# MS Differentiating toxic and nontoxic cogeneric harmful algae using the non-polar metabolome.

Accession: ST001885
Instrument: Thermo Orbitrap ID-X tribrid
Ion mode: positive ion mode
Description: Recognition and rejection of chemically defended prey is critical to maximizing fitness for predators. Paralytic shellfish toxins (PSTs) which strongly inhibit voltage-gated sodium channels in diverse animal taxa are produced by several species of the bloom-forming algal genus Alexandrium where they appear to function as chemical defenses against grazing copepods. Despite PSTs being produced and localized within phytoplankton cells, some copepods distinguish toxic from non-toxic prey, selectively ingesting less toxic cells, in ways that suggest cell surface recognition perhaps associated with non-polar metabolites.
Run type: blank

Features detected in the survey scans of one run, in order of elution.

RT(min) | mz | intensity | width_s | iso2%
2.02 | 341.353 | 1.1e5 | 4 | -
2.02 | 398.233 | 5.0e4 | 2 | -
2.03 | 776.573 | 3.2e5 | 3 | -
2.03 | 648.468 | 2.4e5 | 6 | -
2.03 | 548.408 | 2.3e5 | 3 | -
2.03 | 764.552 | 1.9e5 | 3 | -
2.03 | 585.426 | 1.5e5 | 6 | -
2.03 | 426.405 | 1.1e5 | 3 | -
2.03 | 907.503 | 9.9e4 | 4 | -
2.03 | 728.516 | 9.6e4 | 3 | -
2.03 | 1085.753 | 8.0e4 | 2 | -
2.03 | 598.489 | 7.5e4 | 7 | -
2.03 | 455.384 | 6.5e4 | 4 | -
2.03 | 902.547 | 5.8e4 | 2 | -
2.03 | 485.337 | 5.6e4 | 6 | -
2.03 | 536.335 | 5.3e4 | 2 | -
2.04 | 463.131 | 4.7e5 | 3 | 19
2.04 | 574.431 | 2.7e5 | 3 | -
2.04 | 604.442 | 2.5e5 | 6 | -
2.04 | 560.416 | 2.3e5 | 7 | -
2.04 | 371.101 | 1.9e5 | 3 | -
2.04 | 1006.725 | 1.9e5 | 3 | -
2.04 | 509.188 | 1.8e5 | 3 | -
2.04 | 480.157 | 1.6e5 | 3 | -
2.04 | 445.120 | 1.6e5 | 3 | -
2.04 | 485.113 | 1.6e5 | 3 | -
2.04 | 607.440 | 1.4e5 | 4 | -
2.04 | 223.064 | 1.1e5 | 3 | -
2.04 | 512.380 | 1.0e5 | 4 | -
2.04 | 297.082 | 9.5e4 | 3 | -
2.04 | 381.242 | 8.9e4 | 3 | -
2.04 | 494.384 | 7.2e4 | 6 | -
2.04 | 356.316 | 5.7e4 | 4 | -
2.05 | 732.547 | 4.6e5 | 3 | -
2.05 | 510.436 | 3.8e5 | 5 | 21
2.05 | 450.321 | 3.7e5 | 3 | -
2.05 | 720.526 | 2.7e5 | 3 | -
2.05 | 516.390 | 2.5e5 | 6 | -
2.05 | 428.337 | 1.8e5 | 12 | -
2.05 | 506.384 | 1.8e5 | 3 | -
